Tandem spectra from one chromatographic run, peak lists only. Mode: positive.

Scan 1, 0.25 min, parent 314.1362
m/z	relative abundance
84.081	8
134.019	15
134.032	4
148.935	6
164.920	5
164.930	14
177.061	6
178.946	100
180.906	42
194.920	29
213.001	4
229.980	7
245.954	18
246.933	4

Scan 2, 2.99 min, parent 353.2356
m/z	relative abundance
69.070	38
74.072	30
81.070	99
83.086	30
86.097	57
93.070	58
95.086	74
99.080	40
105.070	35
107.086	95
109.065	36
109.101	57
119.086	42
121.101	58
123.080	43
123.117	74
124.076	35
125.096	31
133.101	44
135.080	34
137.096	32
145.101	55
148.004	100
205.086	31
227.108	50
299.200	30
317.213	50
335.232	94

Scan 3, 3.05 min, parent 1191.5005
m/z	relative abundance
126.022	40
159.117	7
199.148	7
208.064	14
209.132	18
213.164	9
227.143	18
227.178	7
241.195	5
319.241	25
320.245	5
337.252	53
338.255	9
462.267	100
463.270	24
480.277	30
481.281	6
498.288	14

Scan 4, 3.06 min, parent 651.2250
m/z	relative abundance
86.096	5
305.149	10
500.211	5
518.225	7
536.235	100
537.238	32

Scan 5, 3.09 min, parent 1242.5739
m/z	relative abundance
126.022	21
208.064	6
209.132	8
227.143	11
319.242	18
337.253	44
338.254	9
462.267	100
463.270	20
480.278	23
498.289	16

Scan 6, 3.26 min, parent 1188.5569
m/z	relative abundance
343.165	71
344.172	100
345.176	17
468.249	11
469.255	8
591.317	10
592.321	10
593.333	52
594.337	15

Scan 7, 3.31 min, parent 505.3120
m/z	relative abundance
81.070	38
93.070	41
95.085	69
105.070	56
107.085	62
119.086	67
121.101	46
131.085	43
133.101	70
144.065	43
145.101	74
147.117	42
157.101	46
159.117	100
161.132	84
171.117	53
173.132	98
175.112	60
185.132	47
187.148	45
189.127	57
201.127	52
203.143	41
215.143	43
221.154	49
439.283	55
457.295	45
469.295	56

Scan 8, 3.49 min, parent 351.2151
m/z	relative abundance
81.070	19
85.065	11
93.070	16
95.085	15
105.070	14
107.086	16
109.065	22
109.101	14
119.085	10
121.101	16
123.117	11
133.101	13
145.101	11
147.117	10
157.101	10
159.117	13
167.070	12
173.132	10
182.117	22
257.190	14
269.189	21
287.199	11
303.195	23
305.209	14
307.229	14
315.194	17
333.205	24
351.214	100

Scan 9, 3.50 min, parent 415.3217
m/z	relative abundance
67.055	32
70.065	34
81.070	76
83.049	52
83.086	33
93.070	37
95.085	50
97.065	40
102.091	64
104.070	43
107.085	59
109.101	75
119.085	43
121.101	42
123.080	34
126.022	43
133.101	45
135.117	52
145.101	44
147.117	48
159.117	41
161.132	40
168.102	100
175.148	34
335.221	32
379.298	35
397.306	52
415.321	78

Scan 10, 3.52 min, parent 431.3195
m/z	relative abundance
69.070	51
81.070	60
93.070	54
95.086	77
107.086	83
109.101	57
118.086	60
119.086	55
121.101	54
125.096	35
133.101	49
135.116	37
145.101	55
146.027	79
147.117	53
159.117	61
161.133	55
165.091	50
199.149	36
253.195	37
255.211	60
271.205	60
293.209	36
395.295	90
413.305	100
414.232	60
414.308	45
431.317	38

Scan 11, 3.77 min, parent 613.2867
m/z	relative abundance
107.085	4
126.022	38
145.101	4
159.117	6
180.102	49
181.105	17
185.132	5
199.148	6
208.064	14
209.132	16
211.148	4
213.164	9
227.143	14
227.179	6
319.241	22
320.244	5
337.252	44
338.256	11
462.267	100
463.270	30
480.277	34
481.279	12
498.288	15
499.291	5
516.299	6
591.285	7

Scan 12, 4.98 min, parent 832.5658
m/z	relative abundance
62.060	23
155.010	6
268.263	7
299.257	100
300.261	17
379.225	5
422.266	22
423.270	5
440.277	28
441.280	6

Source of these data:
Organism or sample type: Mus musculus
Acquired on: Q Exactive
Study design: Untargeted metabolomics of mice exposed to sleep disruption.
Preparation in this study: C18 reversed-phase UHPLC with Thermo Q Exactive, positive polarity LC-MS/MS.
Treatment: sleep disruption (group not specified)
Method: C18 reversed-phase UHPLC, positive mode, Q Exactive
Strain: C57BL/6N
Data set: ONR MouseStudy
